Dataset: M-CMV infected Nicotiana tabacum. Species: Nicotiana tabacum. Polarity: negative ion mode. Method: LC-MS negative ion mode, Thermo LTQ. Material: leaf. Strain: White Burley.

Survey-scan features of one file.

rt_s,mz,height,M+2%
162,417.3,1.2e3,-
162,437.2,9.4e2,-
162,298.1,9.3e2,-
162,359.1,8.0e2,-
162,407.2,1.5e3,-
162,465.1,1.3e3,-
163,178.4,3.7e3,-
163,235.1,3.3e3,-
163,357.1,3.1e3,-
163,304.9,2.6e3,-
163,358.2,1.3e3,-
163,433.3,9.2e2,-
163,465.4,8.1e2,-
163,610.3,7.4e2,-
163,258.4,7.1e2,-
163,415.2,2.2e3,-
163,416.2,1.0e3,-
163,517.3,7.3e2,-
164,271.1,2.7e3,-
164,305.1,1.4e3,-
164,278.7,1.2e3,-
164,272.2,9.0e2,-
164,324.1,7.7e2,-
164,479.3,7.5e2,-
164,345.1,1.4e3,-
164,460.3,1.1e3,-
164,495.4,9.5e2,-
164,409.2,8.9e2,-
164,360.2,6.6e2,-
165,937.2,1.2e3,-
165,367.2,1.8e3,-
165,417.4,1.5e3,-
165,547.5,9.1e2,-
165,424.4,6.7e2,-
166,243.1,5.6e3,-
166,389.3,4.1e3,-
166,236.9,4.0e3,-
166,258.9,1.4e3,-
166,194.2,1.2e3,-
166,443.3,7.4e2,-
166,378.3,6.7e2,-
166,350.4,1.5e3,-
166,351.3,8.6e2,-
167,683.2,5.7e3,13
167,291.2,2.3e3,-
167,347.1,1.3e3,-
167,535.4,8.6e2,-
167,744.4,6.6e2,-
167,494.4,1.1e3,-
167,303.1,9.5e2,-
167,312.4,7.7e2,-
167,428.2,6.9e2,-
168,441.1,1.4e3,-
168,500.8,1.1e3,-
168,814.5,8.7e2,-
168,503.3,8.3e2,-
168,442.2,7.3e2,-
168,586.3,7.0e2,-
168,250.9,1.4e3,-
168,549.2,1.2e3,-
168,533.3,7.8e2,-
169,301.3,1.2e3,-
169,293.1,1.1e3,-
169,287.1,9.5e2,-
169,320.8,7.7e2,-
169,698.0,1.6e3,-
169,301.1,9.8e2,-
169,719.2,9.2e2,-
169,758.7,9.1e2,-
169,462.4,7.0e2,-
170,370.3,1.2e3,-
170,537.3,7.0e2,-
170,537.1,7.8e2,-
170,397.2,7.3e2,-
171,453.4,1.9e3,-
171,329.1,1.5e3,-
171,330.2,7.7e2,-
171,515.2,6.9e2,-
171,341.1,6.7e2,-
171,111.3,2.9e3,-
171,395.2,1.4e3,-
171,160.2,1.4e3,-
171,639.3,1.0e3,-
171,425.2,9.1e2,-
171,471.6,8.6e2,-
172,389.1,3.3e3,-
172,202.4,1.5e3,-
172,200.1,3.7e3,-
172,263.1,3.2e3,-
172,247.1,1.9e3,-
172,412.5,9.4e2,-
172,518.2,7.2e2,-
172,174.1,7.1e2,-
172,458.5,6.9e2,-
173,807.2,3.4e3,-
173,472.8,2.6e3,-
173,303.2,2.2e3,-
173,479.3,1.8e3,-
173,313.1,1.3e3,-
173,273.3,9.7e2,-
173,504.8,6.9e2,-
173,413.1,1.5e3,-
173,267.1,1.1e3,-
173,806.7,6.9e2,-
173,818.5,6.7e2,-
174,305.2,1.1e3,-
174,673.2,6.7e2,-
174,388.2,1.6e3,-
174,319.5,1.0e3,-
174,466.3,8.9e2,-
174,414.2,8.6e2,-
174,430.2,7.5e2,-
174,409.2,6.9e2,-
174,431.3,1.5e3,-
174,299.3,1.1e3,-
174,371.2,1.0e3,-
174,392.3,8.9e2,-
174,492.4,7.5e2,-
174,268.4,6.7e2,-
175,229.1,4.3e3,-
175,300.3,1.5e3,-
175,708.4,8.1e2,-
175,364.3,8.0e2,-
175,296.3,6.5e2,-
175,205.1,3.4e3,-
175,387.2,3.0e3,-
175,379.3,2.6e3,-
175,333.1,2.3e3,-
175,342.7,1.3e3,-
175,462.5,1.3e3,-
175,272.1,1.2e3,-
175,329.2,1.2e3,-
175,563.0,1.1e3,-
175,495.1,9.8e2,-
176,259.3,5.7e3,-
176,453.1,1.6e3,-
176,454.5,1.4e3,-
176,450.4,1.3e3,-
176,507.7,1.0e3,-
176,641.2,9.3e2,-
176,510.1,8.3e2,-
176,314.2,8.1e2,-
176,238.1,7.6e2,-
176,605.5,7.0e2,-
176,343.4,7.0e2,-
176,234.1,5.0e3,-
176,622.3,4.8e3,17
176,819.1,4.2e3,-
176,437.1,4.2e3,-
176,261.0,4.1e3,-
176,636.3,4.0e3,-
176,634.1,3.9e3,-
176,236.0,3.2e3,-
176,403.2,3.1e3,-
176,600.2,3.0e3,21
176,841.1,3.0e3,-
176,415.3,2.8e3,-
176,245.8,2.7e3,-
176,245.0,2.5e3,-
176,378.1,2.2e3,-
176,439.1,2.1e3,-
176,261.9,2.1e3,-
176,493.5,1.9e3,-
176,258.0,1.7e3,-
176,857.3,1.5e3,-
176,638.2,1.4e3,-
176,441.1,1.1e3,-
176,991.8,1.0e3,-
176,294.1,8.1e2,-
176,337.2,7.6e2,-
176,536.1,6.8e2,-
176,508.2,6.6e2,-
177,363.2,3.4e3,-
177,470.1,3.1e3,-
177,843.1,2.9e3,15
177,451.1,2.3e3,-
177,385.1,2.1e3,-
177,293.2,2.0e3,-
177,361.4,1.5e3,-
177,839.1,1.4e3,-
177,366.3,9.5e2,-
177,585.8,8.8e2,-
177,656.2,8.1e2,-
177,714.3,7.9e2,-
177,902.8,7.9e2,-
177,507.0,7.7e2,-
177,374.2,7.5e2,-
177,384.1,7.3e2,-
177,216.1,4.7e3,-
177,284.1,4.2e3,-
177,286.2,2.3e3,-
177,642.1,1.3e3,-
177,640.4,1.2e3,-
177,467.4,1.2e3,-
177,373.2,1.1e3,-
177,302.1,8.2e2,-
177,348.3,7.8e2,-
177,327.3,7.7e2,-
178,359.3,1.9e3,-
178,236.9,1.5e3,-
178,347.3,1.5e3,-
178,332.0,1.2e3,-
178,257.2,1.2e3,-
178,887.5,8.9e2,-
178,658.0,7.8e2,-
178,254.6,2.2e3,-
178,182.1,1.9e3,-
178,551.3,1.1e3,-
178,316.2,9.6e2,-
179,764.5,9.8e2,-
179,427.2,8.0e2,-
179,414.2,7.8e2,-
179,720.3,6.8e2,-
179,520.3,6.6e2,-
180,704.3,1.4e3,-
180,519.1,1.2e3,-
180,237.1,1.0e3,-
180,693.2,7.1e2,-
180,293.2,3.4e3,-
180,366.2,2.4e3,-
180,660.2,8.0e2,-
180,428.1,7.2e2,-
180,659.2,6.5e2,-
181,593.2,2.9e3,-
181,431.3,8.7e2,-
181,365.7,7.7e2,-
181,250.2,1.6e3,-
181,411.3,1.2e3,-
181,334.5,7.4e2,-
181,458.1,6.5e2,-
182,254.3,1.9e3,-
182,86.2,1.8e3,-
182,220.2,7.9e2,-
182,353.1,6.7e2,-
182,716.3,3.0e3,-
182,341.1,1.8e3,-
182,342.1,7.3e2,-
183,477.3,2.5e3,-
183,375.1,2.5e3,-
183,205.1,2.2e3,-
183,374.5,1.5e3,-
183,156.4,1.4e3,-
183,397.2,1.0e3,-
183,419.1,9.5e2,-
183,465.3,7.1e2,-
183,330.3,7.0e2,-
183,215.2,4.7e3,-
183,357.3,3.0e3,-
183,273.0,1.4e3,-
184,305.1,1.5e3,-
184,372.2,1.3e3,-
184,204.1,1.0e3,-
184,507.1,8.7e2,-
184,234.6,7.9e2,-
184,493.1,7.2e2,-
184,485.2,3.7e3,-
184,821.3,1.9e3,-
184,350.1,1.7e3,-
184,368.4,1.5e3,-
184,370.1,1.2e3,-
184,643.2,1.1e3,-
184,267.0,1.1e3,-
184,202.0,8.4e2,-
184,392.0,6.9e2,-
184,592.5,6.9e2,-
185,350.3,2.3e3,-
185,551.1,1.7e3,30
185,409.2,1.3e3,-
185,369.0,1.2e3,-
185,389.2,8.9e2,-
185,274.9,7.6e2,-
185,716.4,2.7e3,-
185,317.3,2.1e3,-
185,315.1,1.8e3,-
185,448.2,9.4e2,-
185,433.3,9.3e2,-
185,263.2,8.4e2,-
185,446.4,8.2e2,-
185,407.2,8.1e2,-
185,531.3,6.8e2,-
186,362.1,1.5e3,-
186,725.4,1.1e3,-
186,342.8,1.0e3,-
186,731.2,9.5e2,-
186,709.6,9.1e2,-
186,478.5,8.0e2,-
186,471.3,6.8e2,-
186,747.2,6.7e2,-
186,417.2,2.7e3,-
186,437.3,1.6e3,-
186,487.2,8.8e2,-
186,510.2,6.7e2,-
187,445.3,2.4e3,-
187,222.2,1.2e3,-
187,231.0,9.3e2,-
187,264.3,8.7e2,-
187,586.5,7.4e2,-
187,667.4,7.4e2,-
187,410.3,6.6e2,-
187,250.9,1.8e3,-
187,366.3,9.0e2,-
188,485.3,1.4e3,-
188,435.3,1.4e3,-
188,160.2,1.3e3,-
188,431.1,5.7e3,-
188,146.0,4.8e3,-
188,430.4,1.9e3,-
188,254.2,1.7e3,-
188,853.5,1.5e3,27
188,282.2,1.1e3,-
188,470.6,8.1e2,-
188,450.4,7.8e2,-
188,268.4,6.7e2,-
189,479.3,5.3e3,26
189,214.2,3.0e3,-
189,853.3,1.6e3,27
189,501.2,1.0e3,-
189,217.1,9.5e2,-
189,345.2,7.1e2,-
189,818.1,6.6e2,-
189,207.0,2.7e3,-
189,301.2,1.2e3,-
189,317.7,8.6e2,-
189,459.4,8.5e2,-
189,399.2,8.0e2,-
189,545.4,7.7e2,-
189,391.2,7.2e2,-
190,300.3,1.5e3,-
190,592.6,7.7e2,-
190,261.2,3.5e3,-
190,361.3,2.0e3,-
190,304.1,1.5e3,-
190,768.1,1.5e3,-
190,429.2,1.3e3,-
190,288.1,1.3e3,-
190,777.1,1.2e3,-
190,773.9,1.1e3,-
190,314.1,1.1e3,-
190,424.1,9.8e2,-
190,289.1,9.7e2,-
190,538.7,9.6e2,-
190,291.1,8.8e2,-
190,505.2,7.8e2,-
190,434.1,7.8e2,-
190,393.2,7.2e2,-
191,325.9,5.9e3,-
191,779.9,4.8e3,-
191,507.1,4.6e3,-
191,754.1,4.5e3,-
191,511.1,4.4e3,-
191,752.1,4.1e3,-
191,484.2,3.4e3,-
191,305.2,3.3e3,-
191,305.9,3.0e3,-
191,756.1,2.9e3,-
191,160.4,2.0e3,-
191,280.1,1.9e3,-
191,289.8,1.8e3,-
191,998.8,1.8e3,-
191,94.0,1.6e3,-
191,750.3,1.6e3,-
191,278.0,1.4e3,-
191,772.1,1.4e3,-
191,307.1,1.4e3,-
191,996.8,1.3e3,-
191,302.1,1.2e3,-
191,775.3,1.1e3,-
191,771.1,7.6e2,-
191,527.8,7.4e2,-
191,515.2,6.7e2,-
191,777.8,4.5e3,-
191,316.0,2.1e3,-
191,303.2,1.7e3,-
191,335.2,1.7e3,-
191,627.1,1.5e3,-
191,371.2,1.2e3,-
191,528.3,1.1e3,-
191,525.1,8.5e2,-
191,541.2,8.3e2,-
191,760.7,7.2e2,-
192,673.5,2.5e3,-
192,939.4,2.2e3,23
192,625.2,1.2e3,-
192,381.3,1.0e3,-
192,709.5,9.2e2,-
192,723.5,7.6e2,-
192,444.4,7.4e2,-
192,349.2,6.8e2,-
192,419.1,1.4e3,-
193,226.1,3.5e3,-
193,228.3,2.9e3,-
193,725.4,2.4e3,-
193,442.4,2.1e3,-
193,317.3,1.5e3,-
193,414.5,6.7e2,-
193,531.3,6.6e2,-
193,404.4,8.1e2,-
194,313.0,3.4e3,-
194,684.3,2.7e3,30
194,398.9,2.6e3,-
